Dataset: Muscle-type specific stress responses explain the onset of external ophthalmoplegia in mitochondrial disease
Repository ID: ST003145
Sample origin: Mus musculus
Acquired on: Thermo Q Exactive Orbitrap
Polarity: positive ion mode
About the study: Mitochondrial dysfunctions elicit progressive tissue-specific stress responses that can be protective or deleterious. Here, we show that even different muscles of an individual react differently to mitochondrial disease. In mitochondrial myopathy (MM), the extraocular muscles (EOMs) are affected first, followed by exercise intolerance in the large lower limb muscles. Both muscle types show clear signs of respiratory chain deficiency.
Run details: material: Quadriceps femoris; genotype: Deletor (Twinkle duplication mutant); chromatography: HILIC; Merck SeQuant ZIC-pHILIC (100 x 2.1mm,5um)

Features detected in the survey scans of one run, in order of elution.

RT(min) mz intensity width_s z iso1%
11.06 232.129 1.9e5 7 - -
11.06 148.097 1.6e5 26 - -
11.06 182.058 1.6e5 8 - -
11.08 691.171 5.4e5 7 1 31
11.08 320.092 3.7e5 19 - -
11.08 235.093 3.6e5 11 - -
11.08 313.151 1.8e5 9 - -
11.08 481.097 1.6e5 5 - -
11.08 154.053 1.5e5 9 - -
11.08 256.166 1.4e5 15 - -
11.08 82.014 1.3e5 12 - -
11.09 387.010 1.7e6 17 1 13
11.09 428.037 1.5e6 10 1 17
11.09 347.230 4.5e5 12 - -
11.09 245.042 2.5e5 8 - -
11.09 172.097 1.2e5 23 - -
11.11 371.037 6.2e5 19 - -
11.13 137.041 1.3e6 7 - -
11.13 137.040 7.9e5 7 - -
11.13 97.027 6.1e5 14 - -
11.13 150.092 3.3e5 14 - -
11.13 348.987 2.3e5 12 - -
11.13 776.084 1.6e5 9 - -
11.15 394.112 9.9e5 20 - -
11.15 366.081 4.5e5 14 - -
11.15 77.453 4.3e5 8 - -
11.15 560.143 2.8e5 17 - -
11.15 98.031 2.2e5 9 - -
11.15 158.081 1.3e5 41 - -
11.17 77.566 4.0e5 7 - -
11.17 735.057 1.8e5 13 - -
11.17 178.072 1.5e5 15 - -
11.17 413.053 1.4e5 16 - -
11.17 719.077 1.4e5 7 - -
11.19 77.454 2.1e6 7 - -
11.19 233.067 1.8e6 14 - -
11.19 98.984 6.3e5 15 - -
11.19 241.049 5.1e5 12 - -
11.19 87.262 4.9e5 14 - -
11.19 331.044 1.8e5 14 - -
11.21 138.043 1.9e6 13 - -
11.21 115.039 6.5e5 9 - -
11.21 119.035 5.2e5 13 - -
11.21 349.090 4.3e5 15 - -
11.21 138.030 3.9e5 8 - -
11.21 589.097 1.7e5 7 - -
11.23 142.027 1.8e6 6 - -
11.23 452.118 3.8e5 17 - -
11.23 133.050 3.0e5 12 - -
11.25 490.074 1.8e6 10 1 14
11.25 137.042 9.2e5 15 - -
11.25 349.026 8.6e5 14 - -
11.25 412.051 5.5e5 16 - -
11.25 349.233 3.0e5 13 - -
11.25 261.120 2.9e5 12 - -
11.25 180.087 2.1e5 12 - -
11.25 578.090 2.1e5 16 - -
11.25 234.071 2.1e5 12 - -
11.25 137.004 1.8e5 12 - -
11.25 430.061 1.6e5 7 - -
11.25 395.116 1.6e5 20 - -
11.27 427.032 3.9e5 17 - -
11.27 233.113 2.5e5 9 - -
11.27 504.124 2.4e5 17 - -
11.27 232.030 2.4e5 16 - -
11.27 221.077 2.3e5 13 - -
11.27 338.077 2.1e5 9 - -
11.27 348.887 2.0e5 14 - -
11.29 212.084 1.8e5 6 - -
11.29 672.106 1.5e5 7 - -
11.29 262.151 1.2e5 8 - -
11.31 372.045 1.1e5 9 - -
11.33 142.027 2.0e6 7 - -
11.33 58.065 2.0e5 11 - -
11.33 212.106 1.6e5 11 - -
11.33 141.051 1.6e5 8 - -
11.33 290.146 1.6e5 9 - -
11.33 309.228 1.5e5 19 - -
11.33 289.162 1.4e5 6 - -
11.33 157.074 1.3e5 18 - -
11.33 146.081 1.2e5 11 - -
11.33 132.071 1.2e5 11 - -
11.33 134.081 1.1e5 18 - -
11.33 256.166 1.1e5 9 - -
11.33 139.018 1.1e5 11 - -
11.35 248.053 2.4e6 18 1 5
11.35 123.055 2.1e6 11 - -
11.35 90.055 2.1e6 9 1 4
11.35 59.061 1.9e6 51 - -
11.35 324.059 1.9e6 9 1 10
11.35 137.042 6.0e5 6 - -
11.35 110.071 4.6e5 6 - -
11.35 175.083 3.5e5 7 - -
11.35 219.098 3.5e5 8 - -
11.35 461.046 3.3e5 7 - -
11.35 212.087 3.0e5 6 - -
11.35 102.128 2.6e5 6 - -
11.35 194.048 2.5e5 7 - -
11.35 212.085 2.4e5 5 - -
11.35 113.107 2.2e5 7 - -
11.35 112.051 2.1e5 8 - -
11.35 148.061 2.0e5 6 - -
11.35 106.050 1.8e5 8 - -
11.35 168.069 1.5e5 5 - -
11.35 111.092 1.5e5 7 - -
11.35 143.118 1.4e5 11 - -
11.35 257.153 1.3e5 5 - -
11.35 102.055 1.2e5 7 - -
11.35 111.055 1.2e5 8 - -
11.35 112.087 1.2e5 11 - -
11.37 205.082 3.8e5 8 - -
11.37 276.084 3.6e5 7 - -
11.37 240.143 1.9e5 53 - -
11.37 173.021 1.2e5 15 - -
11.37 268.983 1.1e5 12 - -
11.39 447.032 1.8e6 8 1 11
11.39 335.074 8.1e5 9 1 9
11.39 523.207 5.4e5 19 1 29
11.39 254.043 3.1e5 9 - -
11.39 389.132 2.9e5 11 1 15
11.39 443.035 1.2e5 7 - -
11.41 300.984 3.4e5 34 1 14
11.41 329.005 2.5e5 14 - -
11.41 325.113 2.2e5 19 - -
11.41 545.009 1.7e5 11 - -
11.41 360.140 1.1e5 11 - -
11.43 262.140 1.2e5 14 - -
11.44 522.203 2.6e6 20 - -
11.44 603.154 5.2e5 15 1 20
11.44 487.166 1.6e5 20 - -
11.44 505.177 1.6e5 20 - -
11.46 392.915 6.5e5 17 - -
11.46 414.884 5.3e5 23 1 14
11.46 357.934 3.2e5 29 1 17
11.46 256.928 3.2e5 29 - -
11.46 490.892 3.0e5 17 - -
11.46 605.896 2.6e5 18 - -
11.46 276.156 2.4e5 14 - -
11.46 219.134 2.1e5 8 - -
11.46 703.872 1.2e5 17 - -
11.48 116.011 1.8e6 18 - -
11.48 196.961 1.3e6 17 - -
11.48 311.965 9.9e5 18 - -
11.48 98.984 7.1e5 8 - -
11.48 213.988 7.0e5 18 - -
11.48 294.938 5.1e5 18 - -
11.48 140.011 2.0e5 21 - -
11.48 588.869 1.3e5 15 - -
11.48 259.957 1.2e5 32 - -
11.50 409.942 9.4e5 18 - -
11.52 507.919 7.2e5 17 - -
11.52 447.068 7.2e5 10 1 11
11.54 336.894 3.2e5 27 - -
11.54 416.861 2.6e5 26 - -
11.58 98.984 5.6e5 18 - -
11.60 191.066 7.3e5 10 1 7
11.60 353.921 1.5e5 26 - -
11.60 433.887 1.1e5 27 - -
11.62 171.005 5.7e5 8 - -
11.62 219.006 3.3e5 7 - -
11.62 190.119 1.6e5 8 - -
11.64 273.037 3.1e5 10 1 8
11.64 188.032 1.4e5 7 - -
11.64 237.016 1.3e5 10 - -
11.64 308.075 1.2e5 7 - -
11.66 90.055 1.1e6 62 - -
11.70 400.145 1.8e5 11 - -
11.72 281.600 1.8e5 11 - -
11.74 427.095 3.2e5 13 1 20
11.76 83.060 2.3e6 6 - -
11.76 61.040 1.0e6 12 - -
11.76 198.097 2.1e5 12 - -
11.76 218.125 1.1e5 12 - -
11.78 291.130 1.9e6 8 1 10
11.80 218.984 1.5e5 27 - -
11.80 584.089 1.2e5 12 - -
11.82 362.120 2.0e5 11 1 17
11.84 123.055 1.4e6 17 - -
11.86 212.104 1.4e5 12 - -
11.86 431.178 1.3e5 12 - -
11.86 309.166 1.1e5 12 - -
11.88 538.084 1.2e5 8 - -
11.90 462.042 3.6e5 10 1 13
11.90 367.066 1.5e5 33 - -
11.92 152.057 1.6e6 11 1 5
11.92 142.086 1.6e5 13 - -
11.94 61.040 1.1e6 12 - -
11.96 249.108 2.1e5 9 - -
12.00 277.103 1.7e5 8 - -
12.02 242.642 1.7e6 12 2 22
12.02 349.172 1.2e5 11 - -
12.08 123.040 6.6e5 24 - -
12.08 261.037 6.5e5 9 1 7
12.08 428.037 6.1e5 20 1 11
12.08 278.064 4.8e5 9 - -
12.10 263.088 3.8e5 10 1 13
12.10 269.117 3.4e5 11 1 9
12.10 287.088 1.9e5 11 1 19
12.12 148.061 1.4e6 11 1 5
12.12 343.054 2.1e5 11 1 15
